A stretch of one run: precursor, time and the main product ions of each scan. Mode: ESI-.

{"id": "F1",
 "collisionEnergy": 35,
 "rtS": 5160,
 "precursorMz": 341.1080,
 "mz_values": [323.209, 179.011, 297.074, 313.182, 324.293, 113.047, 325.396, 161.017, 279.273, 305.236, 145.061, 209.182, 207.101],
 "intensity_values": [100, 29, 25, 12, 9, 7, 6, 6, 5, 5, 5, 5, 4]}

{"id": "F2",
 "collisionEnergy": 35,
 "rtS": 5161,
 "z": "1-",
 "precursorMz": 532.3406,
 "mz_values": [279.342, 496.337, 270.189, 514.228, 494.320],
 "intensity_values": [100, 12, 8, 5, 4]}

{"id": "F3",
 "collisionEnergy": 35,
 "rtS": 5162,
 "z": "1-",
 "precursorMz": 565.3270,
 "mz_values": [505.353],
 "intensity_values": [100]}

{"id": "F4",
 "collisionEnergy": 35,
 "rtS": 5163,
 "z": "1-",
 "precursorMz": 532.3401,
 "mz_values": [279.275, 496.437, 514.497],
 "intensity_values": [100, 17, 4]}

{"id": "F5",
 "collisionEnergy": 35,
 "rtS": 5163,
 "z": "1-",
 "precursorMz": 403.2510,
 "mz_values": [385.188, 339.333, 357.142, 359.239, 387.471, 367.217, 343.235, 385.801, 315.118, 311.272, 205.138, 293.228, 331.212, 153.140, 175.821, 264.281, 263.115],
 "intensity_values": [100, 93, 74, 60, 31, 20, 17, 13, 9, 9, 9, 8, 7, 6, 6, 5, 4]}

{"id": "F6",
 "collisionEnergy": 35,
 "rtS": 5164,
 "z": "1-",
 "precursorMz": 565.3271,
 "mz_values": [505.395],
 "intensity_values": [100]}

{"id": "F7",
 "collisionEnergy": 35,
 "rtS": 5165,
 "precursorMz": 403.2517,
 "mz_values": [359.172, 357.175, 339.322, 385.017, 387.374, 344.949, 366.410, 340.101, 341.296, 369.233, 395.010, 149.132, 273.982, 129.050, 327.099, 152.878, 343.133],
 "intensity_values": [100, 87, 70, 30, 27, 12, 9, 8, 7, 6, 6, 5, 5, 5, 5, 4, 4]}

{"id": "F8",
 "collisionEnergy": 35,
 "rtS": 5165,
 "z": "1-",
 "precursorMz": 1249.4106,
 "mz_values": [1110.424, 625.604, 1210.981, 1180.169, 1085.597, 623.023, 1145.959, 799.127, 762.787, 1226.610, 800.224, 1167.030, 1086.619, 973.443, 1189.355, 817.295, 936.282, 1054.709, 1042.441, 930.379, 1083.331, 427.887],
 "intensity_values": [100, 95, 67, 61, 60, 54, 45, 38, 38, 37, 34, 30, 30, 26, 24, 24, 22, 22, 19, 18, 14, 14]}

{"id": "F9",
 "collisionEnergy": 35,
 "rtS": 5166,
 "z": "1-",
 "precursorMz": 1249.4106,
 "mz_values": [1111.279, 973.318, 1112.321, 1099.295, 823.469, 1086.566, 741.440, 1130.311],
 "intensity_values": [100, 19, 8, 5, 5, 4, 4, 4]}

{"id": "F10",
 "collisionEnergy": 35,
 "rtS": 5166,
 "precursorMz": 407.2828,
 "mz_values": [389.333, 343.331],
 "intensity_values": [100, 7]}

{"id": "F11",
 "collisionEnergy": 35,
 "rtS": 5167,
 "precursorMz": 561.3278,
 "mz_values": [515.187, 279.309, 253.082, 543.006, 543.860],
 "intensity_values": [100, 67, 6, 5, 5]}

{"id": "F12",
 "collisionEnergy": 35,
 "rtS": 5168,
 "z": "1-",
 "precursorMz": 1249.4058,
 "mz_values": [1219.562, 625.237, 949.462, 1128.907, 1085.668, 1150.293, 975.308, 1097.066, 1111.126, 1183.186, 937.150, 843.230, 1231.948, 1188.470, 577.642, 943.385, 1110.257, 607.018],
 "intensity_values": [100, 62, 56, 54, 50, 34, 33, 32, 26, 18, 18, 17, 13, 12, 11, 10, 9, 7]}

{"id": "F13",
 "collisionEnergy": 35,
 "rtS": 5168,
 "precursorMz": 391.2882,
 "mz_values": [345.269, 373.380, 327.350, 359.151, 374.398, 375.674, 337.196, 355.396],
 "intensity_values": [100, 43, 14, 11, 9, 6, 5, 5]}

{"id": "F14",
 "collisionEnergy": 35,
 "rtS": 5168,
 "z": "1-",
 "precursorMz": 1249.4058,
 "mz_values": [1111.202, 625.351, 994.210, 685.342, 1161.421, 1093.689, 1130.648, 1097.771, 673.502, 937.522, 1112.055, 1113.316, 688.293, 1217.534, 1205.667, 918.998, 872.343],
 "intensity_values": [100, 14, 13, 11, 11, 8, 8, 7, 7, 6, 6, 5, 5, 5, 5, 4, 4]}

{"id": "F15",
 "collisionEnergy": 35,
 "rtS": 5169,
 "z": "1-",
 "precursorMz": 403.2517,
 "mz_values": [357.059, 385.241, 339.308, 387.475, 343.227, 367.287, 386.179, 148.925, 275.101, 375.288, 329.227, 129.135, 239.148, 273.241, 191.030, 267.317, 384.285],
 "intensity_values": [100, 92, 66, 38, 31, 16, 13, 13, 12, 12, 9, 7, 6, 5, 5, 4, 4]}

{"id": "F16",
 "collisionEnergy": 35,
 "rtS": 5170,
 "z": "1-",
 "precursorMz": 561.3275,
 "mz_values": [515.256, 279.312, 543.259, 253.078, 517.700, 533.515],
 "intensity_values": [100, 55, 6, 5, 5, 4]}

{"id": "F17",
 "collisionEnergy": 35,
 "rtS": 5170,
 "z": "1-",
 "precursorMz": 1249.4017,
 "mz_values": [1129.401, 937.454, 1111.394, 1124.853, 623.414, 631.325, 936.449, 625.453, 1179.797, 1231.299, 1154.089, 1110.304, 1172.795, 814.132, 685.723, 457.170, 935.563, 1127.895, 798.118, 934.146, 800.383],
 "intensity_values": [100, 90, 55, 51, 41, 41, 41, 38, 25, 19, 18, 16, 15, 13, 13, 13, 10, 10, 10, 8, 5]}

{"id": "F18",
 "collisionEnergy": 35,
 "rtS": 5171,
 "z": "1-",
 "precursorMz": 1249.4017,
 "mz_values": [1111.146, 1129.214, 1112.063, 566.634, 372.225, 356.385, 1222.439, 937.575, 1208.501, 1044.953, 973.446, 474.917, 938.511, 560.261, 1130.234],
 "intensity_values": [100, 53, 19, 17, 14, 14, 13, 13, 11, 10, 9, 8, 6, 6, 5]}

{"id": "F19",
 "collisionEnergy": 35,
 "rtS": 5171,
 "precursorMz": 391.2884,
 "mz_values": [345.284, 373.298, 327.295, 347.272, 337.204, 359.308, 374.199, 374.978],
 "intensity_values": [100, 42, 24, 11, 8, 7, 5, 5]}

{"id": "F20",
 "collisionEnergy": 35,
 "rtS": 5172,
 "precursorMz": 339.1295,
 "mz_values": [207.140, 321.338, 323.275, 295.282, 183.066, 293.106, 160.990, 285.156, 128.935, 269.303],
 "intensity_values": [100, 89, 19, 18, 13, 9, 8, 5, 4, 4]}

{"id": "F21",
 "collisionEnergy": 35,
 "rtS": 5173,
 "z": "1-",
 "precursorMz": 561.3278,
 "mz_values": [515.033, 279.332, 253.203, 515.720, 493.065, 544.103],
 "intensity_values": [100, 51, 11, 10, 9, 4]}

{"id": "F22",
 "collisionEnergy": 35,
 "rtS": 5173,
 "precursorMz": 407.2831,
 "mz_values": [389.342, 343.369],
 "intensity_values": [100, 7]}

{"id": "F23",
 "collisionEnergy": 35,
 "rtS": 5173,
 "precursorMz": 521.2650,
 "mz_values": [433.316, 467.264, 503.434, 502.437, 504.818, 485.102, 152.933, 475.299],
 "intensity_values": [100, 21, 19, 16, 11, 10, 7, 5]}

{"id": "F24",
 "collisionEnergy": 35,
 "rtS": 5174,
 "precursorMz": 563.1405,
 "mz_values": [269.130, 431.151, 516.284, 517.266, 495.174, 527.217],
 "intensity_values": [100, 15, 14, 8, 6, 6]}

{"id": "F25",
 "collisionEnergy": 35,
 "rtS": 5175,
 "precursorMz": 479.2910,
 "mz_values": [281.310],
 "intensity_values": [100]}

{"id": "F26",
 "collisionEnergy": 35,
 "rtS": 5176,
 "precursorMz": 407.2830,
 "mz_values": [389.372, 343.286],
 "intensity_values": [100, 5]}

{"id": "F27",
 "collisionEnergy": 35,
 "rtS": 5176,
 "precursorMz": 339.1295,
 "mz_values": [207.057, 321.260, 295.173, 183.036, 323.203, 303.301, 161.030, 284.921],
 "intensity_values": [100, 60, 15, 14, 10, 7, 6, 4]}

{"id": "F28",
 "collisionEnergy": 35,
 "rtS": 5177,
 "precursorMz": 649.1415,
 "mz_values": [605.309, 437.292, 612.531, 630.685, 602.062, 647.159, 540.337, 519.238, 603.552, 587.142, 602.792, 557.530, 621.390, 613.591, 588.531, 499.355, 617.741, 631.883, 563.420, 313.138, 619.590, 388.281],
 "intensity_values": [100, 22, 18, 17, 16, 14, 14, 13, 12, 10, 9, 9, 8, 7, 7, 7, 6, 5, 5, 5, 5, 4]}

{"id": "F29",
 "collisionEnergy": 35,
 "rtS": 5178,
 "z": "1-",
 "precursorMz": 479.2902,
 "mz_values": [281.305],
 "intensity_values": [100]}

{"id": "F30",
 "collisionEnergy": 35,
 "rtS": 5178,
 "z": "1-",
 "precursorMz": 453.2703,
 "mz_values": [407.354, 255.308, 175.055],
 "intensity_values": [100, 8, 5]}

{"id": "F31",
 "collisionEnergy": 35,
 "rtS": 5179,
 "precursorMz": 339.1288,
 "mz_values": [321.306, 207.126, 295.270, 323.305, 183.044, 293.122, 285.135, 161.050, 311.369, 271.234, 197.041],
 "intensity_values": [100, 96, 23, 13, 11, 10, 9, 8, 6, 4, 4]}

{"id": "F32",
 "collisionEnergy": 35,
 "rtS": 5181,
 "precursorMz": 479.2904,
 "mz_values": [281.319],
 "intensity_values": [100]}

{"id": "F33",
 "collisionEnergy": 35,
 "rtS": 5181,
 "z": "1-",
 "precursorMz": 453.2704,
 "mz_values": [407.380, 175.048, 435.155],
 "intensity_values": [100, 5, 5]}

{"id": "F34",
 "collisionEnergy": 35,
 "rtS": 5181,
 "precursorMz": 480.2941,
 "mz_values": [281.285],
 "intensity_values": [100]}

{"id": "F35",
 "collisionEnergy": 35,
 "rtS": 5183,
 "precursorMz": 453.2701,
 "mz_values": [407.355, 175.005, 435.049],
 "intensity_values": [100, 6, 5]}

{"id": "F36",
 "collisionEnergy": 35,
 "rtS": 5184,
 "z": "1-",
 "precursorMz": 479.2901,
 "mz_values": [281.288, 282.338],
 "intensity_values": [100, 22]}

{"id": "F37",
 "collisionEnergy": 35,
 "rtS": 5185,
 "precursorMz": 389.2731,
 "mz_values": [371.338, 373.327, 372.385],
 "intensity_values": [100, 12, 11]}

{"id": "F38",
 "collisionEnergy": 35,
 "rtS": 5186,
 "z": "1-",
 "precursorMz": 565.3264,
 "mz_values": [505.373, 469.461, 521.457],
 "intensity_values": [100, 9, 5]}

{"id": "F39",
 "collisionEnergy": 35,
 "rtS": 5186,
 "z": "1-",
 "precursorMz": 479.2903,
 "mz_values": [281.314, 282.312],
 "intensity_values": [100, 21]}

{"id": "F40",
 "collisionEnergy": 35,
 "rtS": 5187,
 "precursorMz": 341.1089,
 "mz_values": [323.355, 179.002, 325.308, 142.927, 160.857, 322.322, 324.170, 267.143, 113.031, 296.771, 130.971, 118.933, 257.305, 281.043, 100.991, 182.967, 208.204, 299.242, 200.206, 313.302],
 "intensity_values": [100, 51, 26, 16, 15, 14, 14, 13, 13, 9, 8, 8, 8, 6, 6, 6, 5, 5, 4, 4]}

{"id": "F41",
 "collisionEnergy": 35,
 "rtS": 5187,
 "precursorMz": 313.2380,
 "mz_values": [295.184, 253.220, 197.134, 199.088, 267.212, 183.237, 213.026],
 "intensity_values": [100, 22, 19, 16, 7, 6, 4]}

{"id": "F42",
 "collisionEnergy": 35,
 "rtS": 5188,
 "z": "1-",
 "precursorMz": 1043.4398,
 "mz_values": [785.557, 801.080, 996.662, 982.173, 751.055, 543.164, 863.839, 1025.293, 741.446, 723.285, 758.527, 904.412, 782.680, 783.884, 525.698, 1035.257, 733.246, 834.869, 1007.540, 533.530, 905.691, 524.503],
 "intensity_values": [100, 46, 43, 39, 32, 30, 27, 27, 26, 23, 23, 21, 20, 19, 19, 18, 16, 15, 13, 12, 11, 11]}

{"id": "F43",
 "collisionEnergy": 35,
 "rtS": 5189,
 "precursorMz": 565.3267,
 "mz_values": [505.354, 269.980, 503.404],
 "intensity_values": [100, 4, 4]}

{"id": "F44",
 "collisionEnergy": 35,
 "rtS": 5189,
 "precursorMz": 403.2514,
 "mz_values": [339.292, 385.249, 357.269, 387.376, 359.318, 386.321, 375.092, 329.119, 233.244, 273.236, 347.132, 153.114, 349.210, 341.242, 313.066, 325.135, 331.187, 355.657, 249.039, 367.145, 395.300, 343.249],
 "intensity_values": [100, 97, 96, 61, 41, 18, 12, 11, 10, 10, 9, 9, 8, 8, 8, 7, 7, 7, 6, 6, 6, 6]}

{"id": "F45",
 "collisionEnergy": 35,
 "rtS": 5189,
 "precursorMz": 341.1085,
 "mz_values": [323.362, 179.011, 296.873, 294.822, 160.986, 267.287, 112.936, 119.067, 143.096, 313.165, 324.807, 305.233, 100.965, 183.988, 209.096, 281.156, 208.161, 285.217, 198.993, 238.975],
 "intensity_values": [100, 55, 44, 33, 19, 18, 15, 10, 9, 8, 7, 7, 6, 5, 5, 4, 4, 4, 4, 4]}

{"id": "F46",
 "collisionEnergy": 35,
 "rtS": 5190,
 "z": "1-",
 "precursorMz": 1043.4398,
 "mz_values": [801.324, 758.174, 802.365, 741.510, 784.554, 785.264, 728.356, 1022.114, 712.422, 1012.282, 756.497, 1025.571, 998.115, 713.868, 549.437, 544.252, 379.275, 742.442, 560.377, 577.276, 851.551, 787.680],
 "intensity_values": [100, 70, 46, 45, 43, 40, 40, 38, 36, 35, 35, 34, 32, 31, 27, 27, 27, 26, 25, 25, 25, 24]}

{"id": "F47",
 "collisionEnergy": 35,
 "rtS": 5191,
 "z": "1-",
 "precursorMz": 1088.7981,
 "mz_values": [1043.664, 1042.638, 759.710, 758.464, 740.606, 939.375, 741.333, 713.681, 712.806, 1071.362, 561.811],
 "intensity_values": [100, 46, 46, 24, 11, 11, 10, 9, 7, 7, 5]}

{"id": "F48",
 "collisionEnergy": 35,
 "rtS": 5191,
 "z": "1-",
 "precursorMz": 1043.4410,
 "mz_values": [543.326, 801.163, 999.321, 785.294, 712.359, 1025.640, 741.393, 694.121, 946.799, 1024.687, 491.262, 784.668, 510.189, 1016.399, 749.423, 979.148, 713.677, 542.503, 783.270, 723.453, 903.923, 705.226],
 "intensity_values": [100, 77, 67, 65, 31, 30, 29, 27, 25, 23, 23, 23, 22, 18, 17, 16, 15, 14, 14, 12, 12, 11]}

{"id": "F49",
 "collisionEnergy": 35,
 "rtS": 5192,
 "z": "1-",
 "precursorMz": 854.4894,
 "mz_values": [809.435, 808.443, 525.212, 524.087, 478.265, 759.551, 758.419, 479.420, 811.605],
 "intensity_values": [100, 81, 17, 17, 16, 11, 7, 5, 4]}

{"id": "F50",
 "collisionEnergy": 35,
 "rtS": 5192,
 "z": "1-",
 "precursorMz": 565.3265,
 "mz_values": [505.359, 521.245, 547.312, 270.087, 469.528],
 "intensity_values": [100, 27, 7, 5, 4]}

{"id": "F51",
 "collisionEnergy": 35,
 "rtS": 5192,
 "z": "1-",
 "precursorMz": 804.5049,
 "mz_values": [760.608, 759.637, 788.362, 758.456],
 "intensity_values": [100, 58, 7, 6]}

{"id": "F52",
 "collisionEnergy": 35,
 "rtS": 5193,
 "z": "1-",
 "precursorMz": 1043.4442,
 "mz_values": [801.309, 785.212, 543.250, 783.163, 741.325, 712.636, 999.427, 984.763, 627.408, 1025.260, 491.137, 889.334, 525.111, 509.276, 723.134, 1007.436, 413.182, 707.521, 542.042, 1024.486, 1014.971, 910.340],
 "intensity_values": [100, 70, 44, 37, 22, 20, 19, 17, 16, 14, 13, 13, 11, 10, 10, 9, 9, 9, 9, 8, 8, 8]}

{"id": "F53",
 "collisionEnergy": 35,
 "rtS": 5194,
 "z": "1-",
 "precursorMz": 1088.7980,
 "mz_values": [1043.927, 758.537, 741.678, 759.558, 984.844, 395.307, 777.412, 625.541, 803.345, 713.287, 1071.529, 957.074, 714.032, 1021.788, 951.462, 812.516, 1042.059, 530.598],
 "intensity_values": [100, 42, 31, 25, 16, 14, 13, 11, 11, 9, 9, 8, 7, 7, 6, 5, 5, 4]}

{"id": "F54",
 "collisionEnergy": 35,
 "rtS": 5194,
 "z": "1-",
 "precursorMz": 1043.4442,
 "mz_values": [543.272, 802.409, 786.421, 1026.504, 785.317, 544.161, 742.291, 1025.416, 509.338, 525.414, 457.366, 752.194, 741.067, 510.160, 484.333, 801.208, 713.641, 833.720, 1000.563, 800.477, 762.713, 464.439],
 "intensity_values": [100, 94, 87, 62, 61, 41, 38, 38, 37, 35, 31, 30, 29, 26, 25, 22, 19, 18, 16, 16, 16, 15]}

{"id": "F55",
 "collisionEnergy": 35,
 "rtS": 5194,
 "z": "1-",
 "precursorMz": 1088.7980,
 "mz_values": [1044.905, 760.255, 1072.557, 758.949, 1043.650, 994.932, 742.590, 1016.578, 969.311, 1023.164, 805.427, 741.601, 748.487, 869.670, 896.503, 889.770, 1046.077, 990.673, 1022.496, 713.707, 1012.302, 787.945],
 "intensity_values": [100, 47, 26, 24, 23, 22, 19, 11, 10, 10, 10, 9, 8, 8, 8, 8, 7, 6, 6, 5, 5, 5]}

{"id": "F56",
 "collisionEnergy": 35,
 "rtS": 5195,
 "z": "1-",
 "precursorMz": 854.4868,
 "mz_values": [808.430, 809.463, 524.322, 479.300, 478.321, 758.447, 525.319, 759.639],
 "intensity_values": [100, 50, 18, 11, 10, 9, 7, 5]}

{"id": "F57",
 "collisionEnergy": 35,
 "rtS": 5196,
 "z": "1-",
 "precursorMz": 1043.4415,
 "mz_values": [543.158, 786.324, 801.346, 544.309, 509.102, 785.236, 784.239, 741.399, 491.423, 1026.547, 802.536, 783.258, 742.385, 713.646, 1000.696, 712.809, 510.211, 525.239, 833.699, 791.563, 714.630, 490.714],
 "intensity_values": [100, 84, 58, 45, 33, 29, 29, 28, 26, 26, 26, 26, 22, 22, 22, 21, 21, 16, 15, 15, 14, 14]}

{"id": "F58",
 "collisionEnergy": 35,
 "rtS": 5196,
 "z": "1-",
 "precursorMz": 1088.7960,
 "mz_values": [1043.763, 1042.557, 758.449, 759.544, 788.938, 712.641, 789.960, 981.115, 740.553, 713.335, 1028.510, 411.432, 1071.637],
 "intensity_values": [100, 76, 48, 33, 15, 11, 7, 7, 7, 5, 5, 5, 4]}

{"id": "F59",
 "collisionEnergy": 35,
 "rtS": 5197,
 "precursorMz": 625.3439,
 "mz_values": [579.574, 606.505, 581.412, 578.911, 486.996, 607.523, 341.155, 538.520, 505.344, 467.484, 621.362, 610.271, 580.389, 228.984, 460.345, 541.512, 455.220, 608.572, 267.195, 329.292, 535.435, 543.812],
 "intensity_values": [100, 75, 72, 68, 67, 66, 35, 33, 28, 27, 26, 26, 26, 25, 23, 22, 21, 20, 17, 17, 16, 16]}

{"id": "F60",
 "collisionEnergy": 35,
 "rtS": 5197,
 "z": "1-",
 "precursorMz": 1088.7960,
 "mz_values": [1044.714, 1043.908, 777.436, 1063.898, 741.505, 1028.431, 931.350, 758.467, 531.520, 1045.922, 760.739, 832.402, 742.390, 488.372],
 "intensity_values": [100, 88, 21, 16, 16, 14, 12, 11, 9, 9, 9, 9, 5, 5]}

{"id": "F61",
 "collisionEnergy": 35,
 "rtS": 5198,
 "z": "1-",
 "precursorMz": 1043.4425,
 "mz_values": [786.405, 543.274, 802.373, 544.246, 785.262, 784.201, 787.348, 1001.535, 1000.615, 742.534, 545.291, 768.413, 758.422, 542.573, 491.255, 492.298, 526.145, 757.176, 803.459, 509.586, 751.387, 707.668],
 "intensity_values": [100, 78, 62, 53, 44, 35, 34, 32, 26, 21, 20, 20, 18, 17, 17, 16, 16, 14, 13, 13, 12, 12]}

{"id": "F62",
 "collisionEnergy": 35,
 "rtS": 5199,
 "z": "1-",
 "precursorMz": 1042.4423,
 "mz_values": [784.230, 998.428, 542.473, 759.737, 541.284, 436.972, 946.514, 428.316, 738.545, 722.619, 377.358, 506.284, 964.218, 1023.814, 668.131, 990.222, 996.785, 290.134, 830.630, 411.440, 956.314, 1024.740],
 "intensity_values": [100, 92, 71, 59, 47, 42, 37, 30, 28, 26, 25, 25, 21, 19, 16, 16, 15, 14, 13, 12, 12, 10]}

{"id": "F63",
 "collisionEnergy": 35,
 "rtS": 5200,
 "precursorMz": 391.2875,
 "mz_values": [373.346, 345.244, 327.250, 347.215, 375.323, 372.330, 299.199, 374.438, 333.140, 315.166],
 "intensity_values": [100, 68, 17, 15, 12, 10, 8, 7, 4, 4]}

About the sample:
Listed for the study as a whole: Petroselinum crispum, blank sample
Mass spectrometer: LTQ-FT (Thermo Fisher Scientific)
Sample: treatment: cultivation shelf grown, 15N labeled; cultivar: Paramount; organism: Petroselinum crispum; tissue: root
Dataset: LC-MS analysis of parsley
